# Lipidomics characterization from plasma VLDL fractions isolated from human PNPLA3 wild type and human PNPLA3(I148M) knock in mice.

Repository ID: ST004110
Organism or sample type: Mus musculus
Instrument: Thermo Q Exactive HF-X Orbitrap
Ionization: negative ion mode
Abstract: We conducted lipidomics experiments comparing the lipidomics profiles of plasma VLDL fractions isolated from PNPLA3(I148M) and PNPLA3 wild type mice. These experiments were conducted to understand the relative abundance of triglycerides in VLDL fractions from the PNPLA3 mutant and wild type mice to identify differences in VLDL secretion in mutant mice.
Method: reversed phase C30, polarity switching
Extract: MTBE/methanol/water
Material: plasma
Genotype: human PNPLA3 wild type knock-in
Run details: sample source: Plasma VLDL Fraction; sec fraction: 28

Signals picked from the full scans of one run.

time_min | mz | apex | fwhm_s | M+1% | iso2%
10.89 | 278.1110 | 8.1e4 | 8 | - | -
10.89 | 384.9484 | 7.5e4 | 11 | - | -
10.90 | 588.4679 | 9.9e4 | 4 | - | -
10.93 | 316.9484 | 2.1e5 | 35 | - | -
10.96 | 248.9373 | 2.1e5 | 11 | - | -
10.96 | 760.4936 | 1.4e5 | 8 | - | -
10.96 | 237.0756 | 7.3e4 | 34 | - | -
11.00 | 616.8702 | 8.4e4 | 13 | - | -
11.00 | 358.0872 | 7.7e4 | 8 | - | -
11.02 | 652.4572 | 2.6e5 | 11 | 45 | -
11.02 | 942.5493 | 1.0e5 | 8 | - | -
11.02 | 414.1248 | 8.4e4 | 6 | - | -
11.05 | 226.9656 | 1.2e5 | 22 | - | -
11.05 | 353.9549 | 8.6e4 | 17 | - | -
11.05 | 287.0694 | 8.4e4 | 10 | - | -
11.05 | 362.9416 | 8.3e4 | 25 | - | -
11.05 | 278.1111 | 7.4e4 | 24 | - | -
11.06 | 263.9854 | 1.9e5 | 41 | - | -
11.06 | 818.5573 | 1.4e5 | 6 | 57 | -
11.08 | 658.8204 | 8.7e4 | 77 | - | -
11.11 | 771.5683 | 1.1e5 | 8 | - | -
11.12 | 242.9436 | 2.5e5 | 272 | - | -
11.15 | 358.8991 | 3.2e5 | 4 | - | -
11.15 | 560.8766 | 2.7e5 | 4 | - | -
11.15 | 350.8675 | 1.5e5 | 8 | - | -
11.15 | 562.8745 | 1.3e5 | 8 | - | -
11.15 | 248.8269 | 9.6e4 | 5 | - | -
11.16 | 306.1061 | 3.4e5 | 173 | - | -
11.16 | 248.9367 | 1.7e5 | 15 | - | -
11.16 | 249.0233 | 1.4e5 | 89 | - | -
11.22 | 248.9061 | 3.4e5 | 4 | - | -
11.22 | 249.1201 | 1.1e5 | 5 | - | -
11.22 | 248.8304 | 1.0e5 | 5 | - | -
11.22 | 638.8138 | 9.0e4 | 25 | - | -
11.22 | 747.6184 | 8.7e4 | 13 | - | -
11.24 | 868.5340 | 1.9e5 | 19 | - | -
11.24 | 838.9489 | 8.7e4 | 13 | - | -
11.27 | 765.5773 | 1.1e5 | 8 | - | -
11.27 | 640.8105 | 1.0e5 | 69 | - | -
11.27 | 486.9525 | 7.7e4 | 10 | - | -
11.27 | 907.5354 | 7.6e4 | 8 | - | -
11.27 | 212.9648 | 7.6e4 | 12 | - | -
11.28 | 869.5359 | 1.1e5 | 9 | - | -
11.28 | 936.5218 | 7.6e4 | 9 | - | -
11.30 | 736.4938 | 1.2e5 | 7 | - | -
11.30 | 262.9896 | 9.8e4 | 43 | - | -
11.30 | 458.8948 | 8.1e4 | 66 | - | -
11.30 | 385.1347 | 7.5e4 | 10 | - | -
11.30 | 735.5864 | 7.5e4 | 8 | - | -
11.30 | 248.7297 | 7.2e4 | 14 | - | -
11.31 | 325.1844 | 8.4e4 | 18 | - | -
11.32 | 249.0066 | 3.1e5 | 6 | - | -
11.32 | 786.5101 | 1.3e5 | 11 | - | -
11.34 | 836.5465 | 3.6e5 | 10 | 52 | 15
11.34 | 343.1240 | 2.0e5 | 41 | - | -
11.34 | 247.7955 | 9.6e4 | 36 | - | -
11.34 | 573.8917 | 8.1e4 | 11 | - | -
11.35 | 287.0984 | 1.0e5 | 25 | - | -
11.35 | 344.0909 | 8.3e4 | 19 | - | -
11.37 | 770.9619 | 9.5e4 | 36 | - | -
11.37 | 250.1596 | 9.1e4 | 45 | - | -
11.37 | 793.6310 | 8.9e4 | 11 | - | -
11.37 | 341.1084 | 8.5e4 | 11 | - | -
11.37 | 756.9458 | 7.6e4 | 17 | - | -
11.38 | 918.5497 | 2.0e5 | 11 | 50 | -
11.38 | 466.9448 | 7.6e4 | 14 | - | -
11.40 | 427.1564 | 8.8e4 | 14 | - | -
11.40 | 353.9547 | 7.5e4 | 7 | - | -
11.41 | 778.5708 | 2.8e5 | 7 | - | -
11.41 | 853.5711 | 1.7e5 | 10 | - | -
11.41 | 372.1270 | 8.9e4 | 51 | - | -
11.41 | 362.9417 | 8.2e4 | 9 | - | -
11.43 | 251.0916 | 1.6e5 | 47 | - | -
11.43 | 862.5613 | 1.4e5 | 10 | 65 | -
11.44 | 249.0021 | 2.9e5 | 5 | - | -
11.44 | 224.8330 | 9.7e4 | 14 | - | -
11.44 | 634.8815 | 8.9e4 | 28 | - | -
11.44 | 230.0413 | 8.3e4 | 116 | - | -
11.44 | 587.9069 | 7.9e4 | 20 | - | -
11.46 | 237.0757 | 9.1e4 | 14 | - | -
11.47 | 876.5742 | 1.1e5 | 9 | - | -
11.47 | 726.6460 | 9.1e4 | 97 | - | -
11.49 | 350.8675 | 1.0e5 | 12 | - | -
11.50 | 248.8279 | 1.1e5 | 21 | - | -
11.50 | 457.1671 | 7.4e4 | 38 | - | -
11.52 | 813.5995 | 2.7e5 | 15 | - | -
11.52 | 443.1514 | 1.6e5 | 31 | - | -
11.52 | 550.9454 | 1.3e5 | 55 | - | -
11.52 | 315.0824 | 8.1e4 | 9 | - | -
11.52 | 636.8777 | 7.3e4 | 10 | - | -
11.53 | 925.5081 | 2.6e5 | 8 | 67 | -
11.53 | 763.5626 | 2.5e5 | 9 | 39 | -
11.53 | 993.4942 | 1.5e5 | 4 | - | -
11.53 | 552.9427 | 1.1e5 | 31 | - | -
11.53 | 243.0604 | 1.0e5 | 29 | - | -
11.53 | 358.0862 | 7.7e4 | 29 | - | -
11.55 | 604.8522 | 2.1e5 | 54 | - | -
11.55 | 396.8915 | 1.6e5 | 20 | - | -
11.55 | 642.8076 | 9.1e4 | 111 | - | -
11.55 | 892.5338 | 8.9e4 | 6 | - | -
11.55 | 621.8680 | 7.4e4 | 11 | - | -
11.56 | 793.6302 | 1.4e5 | 14 | - | -
11.56 | 652.8291 | 1.3e5 | 17 | - | -
11.56 | 607.4231 | 1.1e5 | 8 | - | -
11.56 | 612.8394 | 7.3e4 | 6 | - | -
11.58 | 280.0900 | 9.3e4 | 26 | - | -
11.58 | 500.9068 | 9.0e4 | 93 | - | -
11.58 | 331.1128 | 7.6e4 | 9 | - | -
11.58 | 344.0910 | 7.2e4 | 14 | - | -
11.59 | 248.9973 | 3.3e5 | 50 | - | -
11.59 | 606.8493 | 2.6e5 | 75 | - | -
11.59 | 608.8465 | 2.1e5 | 40 | - | -
11.59 | 624.8593 | 1.6e5 | 39 | - | -
11.59 | 411.3852 | 7.8e4 | 15 | - | -
11.61 | 894.5498 | 2.2e5 | 10 | 54 | -
11.61 | 456.8981 | 1.0e5 | 45 | - | -
11.62 | 536.9296 | 1.7e5 | 44 | - | -
11.62 | 427.1564 | 8.1e4 | 22 | - | -
11.62 | 486.9525 | 7.2e4 | 14 | - | -
11.64 | 584.9064 | 2.7e5 | 33 | - | -
11.64 | 654.8262 | 1.9e5 | 29 | - | -
11.64 | 951.5235 | 1.8e5 | 7 | - | -
11.64 | 538.9267 | 1.6e5 | 39 | - | -
11.64 | 249.1203 | 9.3e4 | 13 | - | -
11.64 | 413.0908 | 9.1e4 | 41 | - | -
11.64 | 540.9239 | 8.2e4 | 79 | - | -
11.64 | 1019.5103 | 7.7e4 | 5 | - | -
11.64 | 598.9224 | 7.4e4 | 4 | - | -
11.65 | 248.9060 | 3.6e5 | 6 | - | -
11.65 | 560.8764 | 2.3e5 | 8 | - | -
11.65 | 590.8981 | 1.1e5 | 41 | - | -
11.65 | 507.2078 | 1.0e5 | 34 | - | -
11.65 | 602.8544 | 9.1e4 | 32 | - | -
11.65 | 299.9191 | 8.1e4 | 21 | - | -
11.65 | 735.5834 | 7.8e4 | 21 | - | -
11.66 | 249.0022 | 3.4e5 | 22 | - | -
11.66 | 762.5092 | 1.2e5 | 8 | 46 | -
11.66 | 756.9456 | 9.8e4 | 17 | - | -
11.66 | 638.8134 | 7.9e4 | 17 | - | -
11.66 | 480.9611 | 7.5e4 | 6 | - | -
11.66 | 325.1845 | 7.3e4 | 29 | - | -
11.66 | 212.9646 | 7.2e4 | 15 | - | -
11.70 | 249.9639 | 1.6e5 | 35 | - | -
11.70 | 586.8382 | 7.9e4 | 13 | - | -
11.70 | 342.0534 | 7.7e4 | 18 | - | -
11.71 | 237.0756 | 8.4e4 | 31 | - | -
11.71 | 346.9976 | 8.4e4 | 46 | - | -
11.74 | 357.0643 | 1.5e5 | 55 | - | -
11.74 | 262.9897 | 8.8e4 | 24 | - | -
11.74 | 576.8827 | 8.2e4 | 70 | - | -
11.79 | 877.5807 | 1.4e5 | 10 | - | -
11.79 | 616.8704 | 1.0e5 | 34 | - | -
11.79 | 278.1111 | 7.3e4 | 5 | - | -
11.80 | 248.9972 | 2.7e5 | 63 | - | -
11.80 | 762.5740 | 9.9e4 | 5 | - | -
11.82 | 249.9639 | 1.1e5 | 6 | - | -
11.82 | 311.1692 | 8.0e4 | 20 | - | -
11.83 | 248.7297 | 8.8e4 | 7 | - | -
11.86 | 224.8297 | 1.4e5 | 103 | - | -
11.86 | 248.8268 | 1.1e5 | 7 | - | -
11.87 | 838.5611 | 2.1e5 | 13 | 55 | -
11.87 | 236.9299 | 8.6e4 | 28 | - | -
11.87 | 362.8762 | 7.6e4 | 42 | - | -
11.89 | 736.4938 | 7.4e4 | 9 | - | -
11.90 | 738.5089 | 1.3e5 | 6 | - | -
11.90 | 248.8308 | 1.2e5 | 34 | - | -
11.90 | 793.6296 | 1.1e5 | 7 | - | -
11.90 | 249.1200 | 8.9e4 | 11 | - | -
11.90 | 514.8939 | 7.8e4 | 29 | - | -
11.92 | 229.0496 | 1.0e5 | 7 | - | -
11.93 | 249.0101 | 1.6e5 | 6 | - | -
11.93 | 838.9489 | 1.1e5 | 37 | - | -
11.93 | 304.9144 | 8.5e4 | 6 | - | -
11.95 | 249.0063 | 3.3e5 | 16 | - | -
11.95 | 248.9495 | 2.7e5 | 22 | - | -
11.95 | 249.9639 | 1.5e5 | 17 | - | -
11.96 | 403.0934 | 7.7e4 | 27 | - | -
11.98 | 868.5346 | 9.8e4 | 12 | - | -
11.98 | 562.8745 | 9.3e4 | 20 | - | -
11.99 | 618.8681 | 2.4e5 | 19 | - | -
11.99 | 331.1127 | 7.6e4 | 12 | - | -
12.01 | 869.5369 | 8.9e4 | 3 | - | -
12.02 | 721.5872 | 1.0e5 | 13 | - | -
12.02 | 616.8711 | 8.0e4 | 17 | - | -
12.04 | 812.6290 | 9.0e4 | 9 | - | -
12.04 | 247.7954 | 7.3e4 | 17 | - | -
12.05 | 248.9435 | 3.6e5 | 28 | - | -
12.05 | 249.0014 | 2.9e5 | 5 | - | -
12.05 | 236.9297 | 9.2e4 | 8 | - | -
12.07 | 249.0513 | 1.9e5 | 10 | - | -
12.07 | 720.5915 | 1.9e5 | 8 | - | -
12.07 | 770.5143 | 9.6e4 | 6 | - | -
12.07 | 280.0900 | 7.3e4 | 5 | - | -
12.08 | 287.0695 | 1.2e5 | 12 | - | -
12.08 | 414.1248 | 1.0e5 | 58 | - | -
12.09 | 570.8908 | 3.2e5 | 79 | - | -
12.09 | 574.8849 | 2.4e5 | 17 | - | -
12.09 | 582.9092 | 1.2e5 | 12 | - | -
12.09 | 554.9393 | 9.4e4 | 11 | - | -
12.09 | 573.8918 | 8.3e4 | 7 | - | -
